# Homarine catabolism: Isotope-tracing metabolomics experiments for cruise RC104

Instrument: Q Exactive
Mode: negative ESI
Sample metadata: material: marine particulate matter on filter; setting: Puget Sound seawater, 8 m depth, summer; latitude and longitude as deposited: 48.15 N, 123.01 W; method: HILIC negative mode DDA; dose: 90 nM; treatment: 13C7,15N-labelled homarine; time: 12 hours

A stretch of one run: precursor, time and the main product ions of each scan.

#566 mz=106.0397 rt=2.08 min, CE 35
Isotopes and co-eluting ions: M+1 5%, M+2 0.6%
MAIN PEAKS (> 15 %): 106.040 | OTHER PEAKS (≤ 15 %): 59.995 64.018 65.013 79.029

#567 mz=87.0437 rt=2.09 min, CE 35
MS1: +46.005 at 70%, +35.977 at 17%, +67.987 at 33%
MAIN PEAKS (> 15 %): 87.044 | OTHER PEAKS (≤ 15 %): 55.732 56.597 66.214 69.168 75.549

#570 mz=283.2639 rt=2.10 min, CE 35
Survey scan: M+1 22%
MAIN PEAKS (> 15 %): 283.264

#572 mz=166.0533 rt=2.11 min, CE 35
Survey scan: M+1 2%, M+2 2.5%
MAIN PEAKS (> 15 %): 79.956 166.053 | OTHER PEAKS (≤ 15 %): 80.964

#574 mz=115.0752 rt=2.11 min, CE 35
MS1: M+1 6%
MAIN PEAKS (> 15 %): 115.075 | OTHER PEAKS (≤ 15 %): 73.039 86.065 97.930

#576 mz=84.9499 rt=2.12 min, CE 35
MAIN PEAKS (> 15 %): 84.950 | OTHER PEAKS (≤ 15 %): 68.955

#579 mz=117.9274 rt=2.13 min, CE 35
MAIN PEAKS (> 15 %): 100.925 117.927 | OTHER PEAKS (≤ 15 %): 64.018 65.013 76.906 77.013 78.975 91.029 106.989 109.898

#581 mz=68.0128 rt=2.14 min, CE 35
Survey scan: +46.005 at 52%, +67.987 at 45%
MAIN PEAKS (> 15 %): 50.002 68.013 | OTHER PEAKS (≤ 15 %): 50.045 61.632 62.095 63.756 63.760 65.997

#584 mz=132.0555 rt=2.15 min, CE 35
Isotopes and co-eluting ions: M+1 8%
MAIN PEAKS (> 15 %): 65.013 67.029 81.045 91.029 105.045 132.056 | OTHER PEAKS (≤ 15 %): 50.002 52.041 77.013 83.104 89.999 93.000 102.902 106.040 118.962

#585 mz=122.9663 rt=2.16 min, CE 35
MAIN PEAKS (> 15 %): 56.995 58.029 81.045 82.029 | OTHER PEAKS (≤ 15 %): 57.940 59.984 64.018 65.013 82.040 96.044 113.139

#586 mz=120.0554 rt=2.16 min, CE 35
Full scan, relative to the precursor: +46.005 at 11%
MAIN PEAKS (> 15 %): 120.056 | OTHER PEAKS (≤ 15 %): 56.029 65.013 65.997 79.029 100.027 105.032

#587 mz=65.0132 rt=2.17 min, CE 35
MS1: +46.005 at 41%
MAIN PEAKS (> 15 %): 65.013 | OTHER PEAKS (≤ 15 %): 64.005 64.969

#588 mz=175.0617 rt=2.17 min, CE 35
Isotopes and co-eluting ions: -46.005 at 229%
MAIN PEAKS (> 15 %): 60.931 65.013 72.992 75.008 96.088 106.040 129.091 131.049 133.040 133.051 134.035 134.071 147.044 147.081 148.050 156.943 175.061

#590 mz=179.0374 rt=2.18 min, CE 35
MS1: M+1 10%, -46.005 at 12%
MAIN PEAKS (> 15 %): 79.956 179.038 | OTHER PEAKS (≤ 15 %): 56.994 64.969 78.918 80.916 80.964 90.985 101.060 107.049 115.075 121.028 122.967 135.044 135.081 138.910 156.920

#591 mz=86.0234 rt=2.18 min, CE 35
MAIN PEAKS (> 15 %): 86.023 | OTHER PEAKS (≤ 15 %): 60.541 67.573 73.319 75.439 76.253

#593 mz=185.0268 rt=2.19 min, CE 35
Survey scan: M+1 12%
MAIN PEAKS (> 15 %): 185.027 | OTHER PEAKS (≤ 15 %): 65.013 79.956 80.964 87.007 97.065 108.020 113.020 121.065 123.080 141.091 141.127 144.056 158.071 167.107 170.004

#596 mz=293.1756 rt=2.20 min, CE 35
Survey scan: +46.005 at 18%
MAIN PEAKS (> 15 %): 220.146 221.154 236.105 293.178 | OTHER PEAKS (≤ 15 %): 61.987 65.996 71.013 79.038 79.956 80.964 91.966 96.959 114.859 127.075 192.115 205.123 207.138 208.015 249.114 283.722

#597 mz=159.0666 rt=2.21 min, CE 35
MAIN PEAKS (> 15 %): 65.013 75.004 78.918 95.010 106.040 113.096 118.040 118.941 132.056 139.000 141.091 159.066 | OTHER PEAKS (≤ 15 %): 57.033 59.013 61.987 69.033 71.049 72.107 74.989 74.993 79.956 87.044 90.008 91.029 93.000 93.053 97.065 106.036 113.060 115.075 119.048 133.010 136.952 139.019 141.073 144.043

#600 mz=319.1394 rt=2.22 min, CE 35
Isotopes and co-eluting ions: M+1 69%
MAIN PEAKS (> 15 %): 71.013 81.033 123.044 143.034 319.139 | OTHER PEAKS (≤ 15 %): 58.978 59.013 92.062 98.099 100.044 125.023 141.055 167.034 207.212 231.138 250.188 269.937

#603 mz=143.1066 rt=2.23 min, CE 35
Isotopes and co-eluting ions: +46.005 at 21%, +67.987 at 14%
MAIN PEAKS (> 15 %): 99.925 143.107 | OTHER PEAKS (≤ 15 %): 53.976 66.052 76.990 101.879

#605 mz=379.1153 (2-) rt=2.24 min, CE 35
MAIN PEAKS (> 15 %): 96.959 379.116 | OTHER PEAKS (≤ 15 %): 53.581 61.987 63.512 63.600 66.201 66.237 68.996 69.033 71.111 73.028 74.276 77.976 82.953 85.028 97.029 100.322 113.023 125.023 126.032 132.442 138.374 141.018 179.034 226.902 246.340 246.929 276.162 277.221 343.643 352.894 562.199 563.879 661.274 693.203

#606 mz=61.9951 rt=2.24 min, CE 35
MAIN PEAKS (> 15 %): 61.987 61.995 | OTHER PEAKS (≤ 15 %): 60.992

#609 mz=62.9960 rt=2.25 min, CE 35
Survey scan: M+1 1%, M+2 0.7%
MAIN PEAKS (> 15 %): 62.996 | OTHER PEAKS (≤ 15 %): 60.992

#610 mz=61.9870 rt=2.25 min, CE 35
MAIN PEAKS (> 15 %): 61.987 61.995 | OTHER PEAKS (≤ 15 %): 60.992

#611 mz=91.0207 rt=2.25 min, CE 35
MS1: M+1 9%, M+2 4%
MAIN PEAKS (> 15 %): 74.990 91.021 | OTHER PEAKS (≤ 15 %): 50.002 59.966 64.018 75.961 76.969

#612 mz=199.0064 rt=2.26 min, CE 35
MAIN PEAKS (> 15 %): 135.044 199.006 | OTHER PEAKS (≤ 15 %): 51.072 57.033 64.044 72.992 79.956 83.049 93.033 95.049 111.080 127.075 137.096 155.107 181.134

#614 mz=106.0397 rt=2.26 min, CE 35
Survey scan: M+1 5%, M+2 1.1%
MAIN PEAKS (> 15 %): 106.040 | OTHER PEAKS (≤ 15 %): 59.995 64.018 65.013 73.090 79.980 84.961 89.954 99.100

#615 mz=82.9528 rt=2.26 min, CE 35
MAIN PEAKS (> 15 %): 82.953 | OTHER PEAKS (≤ 15 %): 66.958

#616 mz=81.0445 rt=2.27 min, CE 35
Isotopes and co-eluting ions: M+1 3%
MAIN PEAKS (> 15 %): 65.013 81.045 | OTHER PEAKS (≤ 15 %): 64.018

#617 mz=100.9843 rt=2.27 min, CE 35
MAIN PEAKS (> 15 %): 56.995 57.033 58.029 60.992 74.993 76.930 78.904 84.950
